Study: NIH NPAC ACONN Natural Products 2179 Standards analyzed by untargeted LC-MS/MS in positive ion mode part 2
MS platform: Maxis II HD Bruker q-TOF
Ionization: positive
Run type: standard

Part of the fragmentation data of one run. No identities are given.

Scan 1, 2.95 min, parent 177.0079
mass:95.009; relInt:100 | mass:104.015; relInt:37 | mass:86.003; relInt:28 | mass:116.006; relInt:19 | mass:96.007; relInt:19
mass:105.012; relInt:15 | mass:117.004; relInt:14 | mass:86.998; relInt:13 | mass:125.012; relInt:13 | mass:97.005; relInt:9
mass:117.999; relInt:9 | mass:126.008; relInt:8 | mass:76.998; relInt:8 | mass:146.008; relInt:7

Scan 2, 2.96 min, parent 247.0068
mass:186.928; relInt:100 | mass:159.007; relInt:96 | mass:171.905; relInt:94 | mass:187.002; relInt:90 | mass:143.011; relInt:59
mass:168.993; relInt:43 | mass:168.916; relInt:40 | mass:143.983; relInt:36 | mass:153.893; relInt:32 | mass:189.915; relInt:27
mass:90.903; relInt:22 | mass:140.996; relInt:20 | mass:125.002; relInt:13 | mass:99.003; relInt:13

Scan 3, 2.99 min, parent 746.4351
mass:667.300; relInt:100 | mass:668.306; relInt:57 | mass:269.227; relInt:40 | mass:621.303; relInt:36 | mass:162.992; relInt:22
mass:185.012; relInt:21 | mass:669.316; relInt:18 | mass:287.243; relInt:18 | mass:161.012; relInt:17 | mass:211.061; relInt:14
mass:207.014; relInt:14 | mass:87.042; relInt:14 | mass:622.314; relInt:14 | mass:98.974; relInt:13

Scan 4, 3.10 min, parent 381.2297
mass:157.102; relInt:100 | mass:285.186; relInt:86 | mass:133.101; relInt:77 | mass:159.117; relInt:77 | mass:105.069; relInt:72
mass:145.101; relInt:63 | mass:119.086; relInt:62 | mass:169.103; relInt:57 | mass:239.179; relInt:56 | mass:267.175; relInt:54
mass:131.085; relInt:52 | mass:173.133; relInt:51 | mass:91.054; relInt:51 | mass:295.175; relInt:48

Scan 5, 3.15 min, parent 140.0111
mass:97.007; relInt:100 | mass:80.991; relInt:63 | mass:124.965; relInt:35 | mass:126.996; relInt:29 | mass:117.015; relInt:16
mass:99.003; relInt:15 | mass:76.964; relInt:14

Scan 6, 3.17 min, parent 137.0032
mass:95.009; relInt:100 | mass:95.999; relInt:80 | mass:86.993; relInt:62 | mass:104.014; relInt:42 | mass:86.002; relInt:40
mass:77.986; relInt:26 | mass:87.997; relInt:10 | mass:80.011; relInt:10 | mass:116.004; relInt:10 | mass:97.002; relInt:9
mass:86.966; relInt:7 | mass:76.998; relInt:7 | mass:125.013; relInt:4 | mass:78.994; relInt:4

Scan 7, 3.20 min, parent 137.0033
mass:95.009; relInt:100 | mass:86.993; relInt:87 | mass:95.999; relInt:51 | mass:77.989; relInt:38 | mass:86.003; relInt:37
mass:104.014; relInt:33 | mass:116.006; relInt:21 | mass:74.010; relInt:7 | mass:99.006; relInt:6 | mass:76.999; relInt:5
mass:96.992; relInt:5 | mass:105.009; relInt:4 | mass:87.998; relInt:4 | mass:78.991; relInt:4

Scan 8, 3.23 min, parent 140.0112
mass:97.007; relInt:100 | mass:99.002; relInt:92 | mass:78.999; relInt:91 | mass:124.963; relInt:50 | mass:131.994; relInt:40
mass:96.000; relInt:33 | mass:122.952; relInt:30 | mass:110.004; relInt:27 | mass:106.956; relInt:21 | mass:80.991; relInt:20
mass:122.984; relInt:19 | mass:124.944; relInt:19 | mass:79.018; relInt:17 | mass:127.951; relInt:16

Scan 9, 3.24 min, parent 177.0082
mass:95.009; relInt:100 | mass:104.014; relInt:52 | mass:86.005; relInt:35 | mass:116.006; relInt:24 | mass:96.006; relInt:22
mass:105.012; relInt:21 | mass:87.000; relInt:15 | mass:125.010; relInt:14 | mass:117.004; relInt:14 | mass:126.010; relInt:12
mass:147.005; relInt:12 | mass:97.004; relInt:11 | mass:146.008; relInt:10 | mass:118.002; relInt:9

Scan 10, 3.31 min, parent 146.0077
mass:86.993; relInt:100 | mass:134.921; relInt:42 | mass:95.009; relInt:41 | mass:95.997; relInt:38 | mass:135.921; relInt:37
mass:118.908; relInt:34 | mass:100.945; relInt:33 | mass:76.999; relInt:27 | mass:70.948; relInt:26 | mass:88.970; relInt:26
mass:71.959; relInt:25 | mass:87.930; relInt:24 | mass:119.935; relInt:23 | mass:88.909; relInt:20

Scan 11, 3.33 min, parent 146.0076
mass:95.008; relInt:100 | mass:136.916; relInt:52 | mass:124.985; relInt:33 | mass:116.911; relInt:31 | mass:108.957; relInt:26
mass:72.938; relInt:24 | mass:86.994; relInt:23 | mass:134.916; relInt:23 | mass:90.947; relInt:22 | mass:104.014; relInt:21
mass:93.960; relInt:21 | mass:136.940; relInt:20 | mass:125.971; relInt:18 | mass:143.990; relInt:15

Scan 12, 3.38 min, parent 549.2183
mass:471.206; relInt:100 | mass:397.203; relInt:93 | mass:79.022; relInt:59 | mass:323.164; relInt:45 | mass:453.196; relInt:29
mass:215.109; relInt:26 | mass:425.199; relInt:24 | mass:472.207; relInt:24 | mass:365.173; relInt:21 | mass:289.110; relInt:16
mass:229.086; relInt:15 | mass:398.210; relInt:13 | mass:243.106; relInt:12 | mass:189.097; relInt:10

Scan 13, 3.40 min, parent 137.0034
mass:95.999; relInt:100 | mass:95.009; relInt:94 | mass:86.992; relInt:74 | mass:104.014; relInt:39 | mass:86.003; relInt:30
mass:77.988; relInt:27 | mass:116.005; relInt:18 | mass:97.000; relInt:15 | mass:77.000; relInt:15 | mass:125.008; relInt:8
mass:102.952; relInt:7 | mass:87.928; relInt:6 | mass:118.949; relInt:4 | mass:119.931; relInt:4

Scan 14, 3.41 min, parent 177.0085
mass:95.009; relInt:100 | mass:104.014; relInt:59 | mass:116.006; relInt:28 | mass:86.004; relInt:28 | mass:96.006; relInt:28
mass:117.003; relInt:25 | mass:86.995; relInt:17 | mass:118.001; relInt:12 | mass:97.004; relInt:11 | mass:105.012; relInt:9
mass:125.010; relInt:8 | mass:147.006; relInt:7 | mass:126.009; relInt:7 | mass:108.996; relInt:7

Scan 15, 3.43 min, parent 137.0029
mass:95.008; relInt:100 | mass:95.998; relInt:70 | mass:104.015; relInt:42 | mass:86.993; relInt:38 | mass:77.987; relInt:27
mass:86.002; relInt:25 | mass:97.005; relInt:14 | mass:87.929; relInt:9 | mass:78.015; relInt:7 | mass:87.996; relInt:6
mass:99.000; relInt:5 | mass:116.005; relInt:5 | mass:105.011; relInt:5 | mass:118.995; relInt:4

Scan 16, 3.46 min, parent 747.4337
mass:285.188; relInt:100 | mass:363.219; relInt:97 | mass:313.185; relInt:79 | mass:295.168; relInt:75 | mass:239.182; relInt:56
mass:199.149; relInt:45 | mass:255.177; relInt:43 | mass:345.207; relInt:40 | mass:317.211; relInt:40 | mass:331.189; relInt:39
mass:121.101; relInt:38 | mass:711.410; relInt:38 | mass:327.199; relInt:38 | mass:139.076; relInt:36

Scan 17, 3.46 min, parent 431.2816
mass:189.165; relInt:100 | mass:83.014; relInt:89 | mass:381.239; relInt:81 | mass:119.084; relInt:80 | mass:151.041; relInt:76
mass:179.066; relInt:70 | mass:159.118; relInt:60 | mass:123.116; relInt:52 | mass:431.284; relInt:51 | mass:107.088; relInt:50
mass:183.066; relInt:50 | mass:135.116; relInt:49 | mass:191.102; relInt:45 | mass:169.048; relInt:43

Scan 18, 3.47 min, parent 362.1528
mass:362.151; relInt:100 | mass:91.054; relInt:15 | mass:280.109; relInt:12 | mass:291.102; relInt:8 | mass:163.051; relInt:7
mass:83.049; relInt:6 | mass:334.155; relInt:6 | mass:292.109; relInt:5 | mass:320.102; relInt:5 | mass:263.086; relInt:5
mass:253.097; relInt:4 | mass:213.052; relInt:4 | mass:214.061; relInt:3 | mass:136.039; relInt:3

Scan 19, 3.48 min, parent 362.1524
mass:362.151; relInt:100 | mass:91.054; relInt:17 | mass:280.112; relInt:13 | mass:291.101; relInt:8 | mass:320.106; relInt:7
mass:290.091; relInt:6 | mass:213.056; relInt:6 | mass:263.087; relInt:5 | mass:136.038; relInt:4 | mass:247.095; relInt:3
mass:345.151; relInt:3 | mass:334.156; relInt:3 | mass:306.091; relInt:3 | mass:215.069; relInt:3

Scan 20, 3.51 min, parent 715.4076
mass:313.183; relInt:100 | mass:331.194; relInt:98 | mass:285.187; relInt:60 | mass:349.201; relInt:52 | mass:303.196; relInt:50
mass:255.174; relInt:43 | mass:301.183; relInt:42 | mass:267.178; relInt:38 | mass:295.173; relInt:38 | mass:119.085; relInt:36
mass:171.115; relInt:32 | mass:121.101; relInt:29 | mass:159.118; relInt:28 | mass:187.150; relInt:25

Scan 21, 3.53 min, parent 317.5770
mass:162.974; relInt:100 | mass:84.959; relInt:86 | mass:180.984; relInt:83 | mass:215.026; relInt:55 | mass:276.009; relInt:33
mass:125.016; relInt:33 | mass:102.970; relInt:31 | mass:152.062; relInt:27 | mass:211.006; relInt:26 | mass:120.980; relInt:25
mass:257.109; relInt:24 | mass:196.045; relInt:23 | mass:184.037; relInt:21 | mass:198.992; relInt:21

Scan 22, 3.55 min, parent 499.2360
mass:181.050; relInt:100 | mass:249.114; relInt:78 | mass:95.049; relInt:64 | mass:499.239; relInt:54 | mass:233.119; relInt:32
mass:251.130; relInt:21 | mass:182.054; relInt:17 | mass:153.056; relInt:14 | mass:203.101; relInt:14 | mass:161.094; relInt:12
mass:189.091; relInt:12 | mass:339.164; relInt:12 | mass:217.088; relInt:12 | mass:271.145; relInt:10

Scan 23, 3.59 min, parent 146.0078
mass:96.001; relInt:100 | mass:136.913; relInt:46 | mass:118.918; relInt:42 | mass:134.923; relInt:41 | mass:95.127; relInt:38
mass:125.007; relInt:36 | mass:88.912; relInt:35 | mass:78.991; relInt:31 | mass:95.007; relInt:30 | mass:73.939; relInt:28
mass:69.982; relInt:27 | mass:135.946; relInt:23 | mass:86.988; relInt:23 | mass:115.976; relInt:22

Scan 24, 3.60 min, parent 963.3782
mass:493.185; relInt:100 | mass:494.188; relInt:23 | mass:495.198; relInt:13 | mass:491.184; relInt:4 | mass:491.682; relInt:3
mass:511.190; relInt:3 | mass:490.680; relInt:3 | mass:492.193; relInt:2

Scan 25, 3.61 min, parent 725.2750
mass:490.178; relInt:100 | mass:490.679; relInt:57 | mass:491.181; relInt:46 | mass:482.178; relInt:20 | mass:499.177; relInt:18
mass:481.172; relInt:18 | mass:481.675; relInt:16 | mass:474.672; relInt:12 | mass:159.090; relInt:11 | mass:214.099; relInt:11
mass:163.076; relInt:11 | mass:648.135; relInt:10 | mass:495.132; relInt:9 | mass:107.083; relInt:9

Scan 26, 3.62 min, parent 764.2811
mass:490.178; relInt:100 | mass:490.676; relInt:54 | mass:491.182; relInt:25 | mass:481.171; relInt:22 | mass:499.178; relInt:12
mass:481.676; relInt:11 | mass:313.181; relInt:10 | mass:363.214; relInt:10 | mass:163.077; relInt:10 | mass:135.081; relInt:10
mass:491.682; relInt:9 | mass:285.187; relInt:9 | mass:421.171; relInt:8 | mass:214.101; relInt:7

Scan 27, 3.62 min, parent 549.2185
mass:339.162; relInt:100 | mass:79.020; relInt:65 | mass:439.177; relInt:60 | mass:175.076; relInt:31 | mass:253.127; relInt:30
mass:471.200; relInt:28 | mass:311.162; relInt:27 | mass:340.170; relInt:21 | mass:321.146; relInt:20 | mass:279.106; relInt:19
mass:304.158; relInt:17 | mass:136.974; relInt:17 | mass:191.073; relInt:17 | mass:179.074; relInt:16

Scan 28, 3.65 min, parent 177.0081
mass:95.009; relInt:100 | mass:104.014; relInt:42 | mass:116.005; relInt:32 | mass:86.004; relInt:30 | mass:96.006; relInt:29
mass:117.004; relInt:18 | mass:97.003; relInt:17 | mass:125.010; relInt:12 | mass:76.999; relInt:9 | mass:147.002; relInt:8
mass:105.013; relInt:8 | mass:126.008; relInt:7 | mass:86.998; relInt:7 | mass:87.999; relInt:6

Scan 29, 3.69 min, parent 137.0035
mass:95.009; relInt:100 | mass:95.999; relInt:89 | mass:86.992; relInt:81 | mass:104.014; relInt:42 | mass:86.004; relInt:26
mass:77.988; relInt:17 | mass:116.006; relInt:13 | mass:99.004; relInt:9 | mass:87.999; relInt:7 | mass:108.013; relInt:6
mass:69.985; relInt:5 | mass:109.987; relInt:4 | mass:125.006; relInt:4 | mass:96.065; relInt:4

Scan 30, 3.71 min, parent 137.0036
mass:95.009; relInt:100 | mass:86.993; relInt:70 | mass:95.999; relInt:45 | mass:104.014; relInt:44 | mass:86.003; relInt:31
mass:116.007; relInt:17 | mass:77.987; relInt:10 | mass:108.012; relInt:4 | mass:77.871; relInt:4 | mass:70.956; relInt:4
mass:118.990; relInt:4 | mass:106.999; relInt:3 | mass:118.014; relInt:3 | mass:116.994; relInt:3

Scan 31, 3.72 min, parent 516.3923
mass:516.390; relInt:100 | mass:236.149; relInt:48 | mass:498.384; relInt:9 | mass:237.151; relInt:7 | mass:95.085; relInt:3
mass:499.383; relInt:2 | mass:81.070; relInt:2 | mass:187.152; relInt:2 | mass:142.843; relInt:2 | mass:169.164; relInt:1
mass:236.117; relInt:1 | mass:85.102; relInt:1 | mass:131.087; relInt:1 | mass:500.397; relInt:1

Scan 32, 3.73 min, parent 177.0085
mass:95.008; relInt:100 | mass:104.015; relInt:33 | mass:86.003; relInt:20 | mass:96.006; relInt:19 | mass:116.005; relInt:19
mass:117.003; relInt:16 | mass:125.010; relInt:14 | mass:86.994; relInt:14 | mass:117.998; relInt:13 | mass:147.004; relInt:10
mass:105.012; relInt:10 | mass:126.010; relInt:7 | mass:91.054; relInt:6 | mass:146.007; relInt:6

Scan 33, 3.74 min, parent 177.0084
mass:95.009; relInt:100 | mass:104.014; relInt:56 | mass:116.005; relInt:29 | mass:86.003; relInt:26 | mass:96.003; relInt:23
mass:87.002; relInt:22 | mass:117.998; relInt:19 | mass:125.011; relInt:16 | mass:105.013; relInt:13 | mass:147.004; relInt:12
mass:117.004; relInt:11 | mass:126.006; relInt:9 | mass:87.998; relInt:9 | mass:96.997; relInt:7

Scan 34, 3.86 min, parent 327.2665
mass:240.232; relInt:100 | mass:226.218; relInt:71 | mass:110.060; relInt:68 | mass:128.071; relInt:61 | mass:200.199; relInt:35
mass:248.923; relInt:25 | mass:188.920; relInt:25 | mass:186.926; relInt:21 | mass:129.070; relInt:20 | mass:86.058; relInt:18
mass:95.087; relInt:17 | mass:156.946; relInt:16 | mass:170.917; relInt:16 | mass:149.100; relInt:15

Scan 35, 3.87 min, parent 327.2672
mass:128.071; relInt:100 | mass:240.232; relInt:49 | mass:226.214; relInt:36 | mass:248.929; relInt:29 | mass:110.060; relInt:25
mass:129.074; relInt:22 | mass:188.926; relInt:22 | mass:85.076; relInt:21 | mass:173.902; relInt:15 | mass:145.090; relInt:13
mass:179.144; relInt:13 | mass:200.216; relInt:12 | mass:205.050; relInt:12 | mass:105.070; relInt:12

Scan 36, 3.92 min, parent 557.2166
mass:393.146; relInt:100 | mass:95.050; relInt:95 | mass:555.199; relInt:82 | mass:325.093; relInt:62 | mass:323.080; relInt:54
mass:181.049; relInt:48 | mass:518.209; relInt:45 | mass:207.106; relInt:42 | mass:239.058; relInt:39 | mass:537.182; relInt:39
mass:249.112; relInt:38 | mass:227.056; relInt:37 | mass:402.152; relInt:32 | mass:394.162; relInt:31

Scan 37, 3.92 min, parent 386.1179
mass:246.043; relInt:100 | mass:317.107; relInt:90 | mass:79.021; relInt:76 | mass:308.101; relInt:69 | mass:323.082; relInt:56
mass:95.048; relInt:50 | mass:325.100; relInt:44 | mass:307.086; relInt:40 | mass:228.033; relInt:39 | mass:287.105; relInt:34
mass:170.955; relInt:33 | mass:327.112; relInt:32 | mass:242.013; relInt:31 | mass:227.025; relInt:29

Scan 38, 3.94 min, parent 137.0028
mass:95.008; relInt:100 | mass:86.993; relInt:66 | mass:86.004; relInt:45 | mass:95.999; relInt:41 | mass:104.013; relInt:32
mass:116.007; relInt:22 | mass:77.988; relInt:15 | mass:76.999; relInt:14 | mass:79.021; relInt:12 | mass:120.962; relInt:10
mass:95.127; relInt:10 | mass:77.034; relInt:9 | mass:107.985; relInt:8 | mass:119.920; relInt:6

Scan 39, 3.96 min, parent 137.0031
mass:86.991; relInt:100 | mass:95.009; relInt:94 | mass:95.998; relInt:94 | mass:104.014; relInt:63 | mass:77.989; relInt:13
mass:103.999; relInt:8 | mass:125.013; relInt:8 | mass:87.084; relInt:7 | mass:116.008; relInt:7 | mass:72.989; relInt:7
mass:96.997; relInt:7 | mass:87.998; relInt:6 | mass:105.000; relInt:6 | mass:120.968; relInt:5

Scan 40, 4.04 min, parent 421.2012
mass:421.201; relInt:100 | mass:377.210; relInt:18 | mass:216.994; relInt:13 | mass:336.189; relInt:11 | mass:170.919; relInt:11
mass:136.978; relInt:10 | mass:152.992; relInt:10 | mass:338.199; relInt:8 | mass:258.895; relInt:8 | mass:268.134; relInt:8
mass:154.969; relInt:7 | mass:105.034; relInt:7 | mass:224.846; relInt:7 | mass:341.273; relInt:7

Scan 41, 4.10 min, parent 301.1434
mass:301.143; relInt:100 | mass:223.947; relInt:19 | mass:152.967; relInt:18 | mass:183.018; relInt:13 | mass:133.914; relInt:12
mass:131.003; relInt:12 | mass:126.982; relInt:11 | mass:116.009; relInt:11 | mass:98.985; relInt:10 | mass:178.974; relInt:9
mass:165.978; relInt:9 | mass:245.077; relInt:8 | mass:262.966; relInt:8 | mass:232.957; relInt:8

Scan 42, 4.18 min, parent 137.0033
mass:86.992; relInt:100 | mass:95.010; relInt:68 | mass:95.997; relInt:41 | mass:86.004; relInt:30 | mass:104.012; relInt:25
mass:86.884; relInt:12 | mass:77.987; relInt:11 | mass:88.001; relInt:9 | mass:125.012; relInt:7 | mass:85.961; relInt:7
mass:95.121; relInt:7 | mass:120.984; relInt:6 | mass:116.002; relInt:5 | mass:117.998; relInt:4

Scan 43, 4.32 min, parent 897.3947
mass:209.097; relInt:100 | mass:227.107; relInt:69 | mass:509.217; relInt:60 | mass:181.093; relInt:48 | mass:279.139; relInt:45
mass:371.161; relInt:42 | mass:467.211; relInt:42 | mass:277.128; relInt:40 | mass:329.155; relInt:39 | mass:263.112; relInt:39
mass:449.193; relInt:39 | mass:375.162; relInt:31 | mass:211.108; relInt:31 | mass:357.140; relInt:29

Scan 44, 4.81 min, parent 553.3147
mass:363.172; relInt:100 | mass:251.048; relInt:84 | mass:419.236; relInt:67 | mass:307.111; relInt:50 | mass:475.299; relInt:31
mass:223.065; relInt:15 | mass:364.177; relInt:11 | mass:308.115; relInt:9 | mass:252.049; relInt:8 | mass:420.238; relInt:8
mass:147.117; relInt:8 | mass:355.069; relInt:7 | mass:299.065; relInt:6 | mass:225.043; relInt:6

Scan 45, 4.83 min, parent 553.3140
mass:363.176; relInt:100 | mass:251.048; relInt:77 | mass:419.237; relInt:45 | mass:307.112; relInt:36 | mass:475.299; relInt:25
mass:364.179; relInt:20 | mass:420.244; relInt:13 | mass:476.299; relInt:9 | mass:299.066; relInt:6 | mass:252.047; relInt:6
mass:73.047; relInt:6 | mass:308.114; relInt:5 | mass:223.063; relInt:4 | mass:301.082; relInt:4

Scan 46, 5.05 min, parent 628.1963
mass:355.072; relInt:100 | mass:225.044; relInt:92 | mass:299.063; relInt:90 | mass:223.065; relInt:59 | mass:371.102; relInt:58
mass:285.011; relInt:54 | mass:91.058; relInt:30 | mass:359.032; relInt:23 | mass:300.063; relInt:22 | mass:73.046; relInt:19
mass:429.091; relInt:19 | mass:356.071; relInt:18 | mass:167.056; relInt:16 | mass:226.044; relInt:16

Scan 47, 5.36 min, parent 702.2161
mass:299.063; relInt:100 | mass:355.071; relInt:97 | mass:225.044; relInt:81 | mass:371.102; relInt:60 | mass:285.011; relInt:59
mass:223.064; relInt:42 | mass:429.089; relInt:38 | mass:91.057; relInt:36 | mass:359.030; relInt:35 | mass:167.055; relInt:31
mass:300.063; relInt:26 | mass:356.075; relInt:24 | mass:73.046; relInt:23 | mass:445.121; relInt:20

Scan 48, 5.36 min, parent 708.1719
mass:708.172; relInt:100 | mass:227.044; relInt:2 | mass:357.071; relInt:2 | mass:301.067; relInt:2 | mass:358.066; relInt:2
mass:245.032; relInt:1 | mass:450.107; relInt:1 | mass:286.010; relInt:1 | mass:705.191; relInt:1 | mass:298.085; relInt:1
mass:419.308; relInt:1 | mass:663.251; relInt:1 | mass:520.373; relInt:1 | mass:177.090; relInt:1

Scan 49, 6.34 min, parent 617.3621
mass:219.175; relInt:100 | mass:617.363; relInt:21 | mass:163.113; relInt:16 | mass:203.140; relInt:16 | mass:220.180; relInt:10
mass:336.121; relInt:8 | mass:259.171; relInt:6 | mass:203.109; relInt:6 | mass:354.146; relInt:6 | mass:320.093; relInt:6
mass:338.135; relInt:5 | mass:251.072; relInt:4 | mass:204.142; relInt:4 | mass:316.068; relInt:4

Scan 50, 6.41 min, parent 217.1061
mass:217.105; relInt:100 | mass:80.948; relInt:14 | mass:145.079; relInt:12 | mass:90.976; relInt:7 | mass:130.898; relInt:7
mass:136.001; relInt:5 | mass:176.086; relInt:4

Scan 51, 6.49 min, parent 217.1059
mass:217.104; relInt:100 | mass:145.993; relInt:11 | mass:80.945; relInt:11 | mass:143.886; relInt:10 | mass:165.076; relInt:10
mass:160.050; relInt:6 | mass:171.951; relInt:4

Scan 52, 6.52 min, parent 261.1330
mass:261.132; relInt:100 | mass:194.010; relInt:18 | mass:170.996; relInt:13 | mass:74.938; relInt:8 | mass:178.991; relInt:8
mass:115.965; relInt:7 | mass:128.066; relInt:7 | mass:154.946; relInt:6 | mass:223.965; relInt:6 | mass:176.002; relInt:5
mass:92.948; relInt:5 | mass:189.003; relInt:5 | mass:153.961; relInt:5 | mass:133.066; relInt:4

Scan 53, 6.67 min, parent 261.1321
mass:261.133; relInt:100 | mass:105.071; relInt:15 | mass:154.949; relInt:8 | mass:206.114; relInt:6 | mass:133.067; relInt:6
mass:156.969; relInt:5 | mass:164.074; relInt:5 | mass:228.891; relInt:5 | mass:128.059; relInt:5 | mass:138.095; relInt:5
mass:182.947; relInt:5 | mass:161.097; relInt:4 | mass:121.064; relInt:4 | mass:194.014; relInt:4

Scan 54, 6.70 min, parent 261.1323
mass:261.132; relInt:100 | mass:170.997; relInt:16 | mass:132.054; relInt:8 | mass:220.178; relInt:7 | mass:246.905; relInt:5
mass:123.045; relInt:5 | mass:189.094; relInt:5 | mass:91.056; relInt:5 | mass:135.083; relInt:5 | mass:70.066; relInt:5
mass:141.074; relInt:4 | mass:105.068; relInt:4 | mass:92.054; relInt:4 | mass:151.981; relInt:4

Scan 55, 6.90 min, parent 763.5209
mass:101.071; relInt:100 | mass:102.127; relInt:22 | mass:685.440; relInt:17 | mass:686.438; relInt:4 | mass:102.074; relInt:4

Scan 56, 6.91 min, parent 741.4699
mass:663.456; relInt:100 | mass:495.267; relInt:100 | mass:439.205; relInt:73 | mass:607.392; relInt:59 | mass:496.272; relInt:57
mass:383.145; relInt:47 | mass:551.333; relInt:47 | mass:664.461; relInt:43 | mass:552.336; relInt:28 | mass:327.079; relInt:23
mass:608.403; relInt:21 | mass:440.205; relInt:16 | mass:147.115; relInt:12 | mass:665.463; relInt:8

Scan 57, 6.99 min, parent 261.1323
mass:261.131; relInt:100 | mass:170.995; relInt:13 | mass:147.083; relInt:7 | mass:245.150; relInt:7 | mass:210.889; relInt:7
mass:153.097; relInt:5 | mass:92.952; relInt:5 | mass:107.048; relInt:5 | mass:133.061; relInt:4 | mass:132.967; relInt:4
mass:159.081; relInt:4 | mass:115.052; relInt:4 | mass:128.061; relInt:3 | mass:194.013; relInt:3

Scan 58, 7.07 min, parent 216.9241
mass:161.107; relInt:100 | mass:90.972; relInt:75 | mass:80.945; relInt:37

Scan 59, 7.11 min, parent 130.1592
mass:130.159; relInt:100 | mass:78.015; relInt:12

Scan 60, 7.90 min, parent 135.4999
mass:95.009; relInt:100 | mass:90.947; relInt:40 | mass:72.937; relInt:37 | mass:104.015; relInt:34 | mass:95.998; relInt:30
mass:87.905; relInt:28 | mass:86.993; relInt:17 | mass:89.989; relInt:15 | mass:108.958; relInt:14 | mass:100.943; relInt:12
mass:106.929; relInt:11 | mass:86.008; relInt:10 | mass:83.023; relInt:10 | mass:92.938; relInt:9
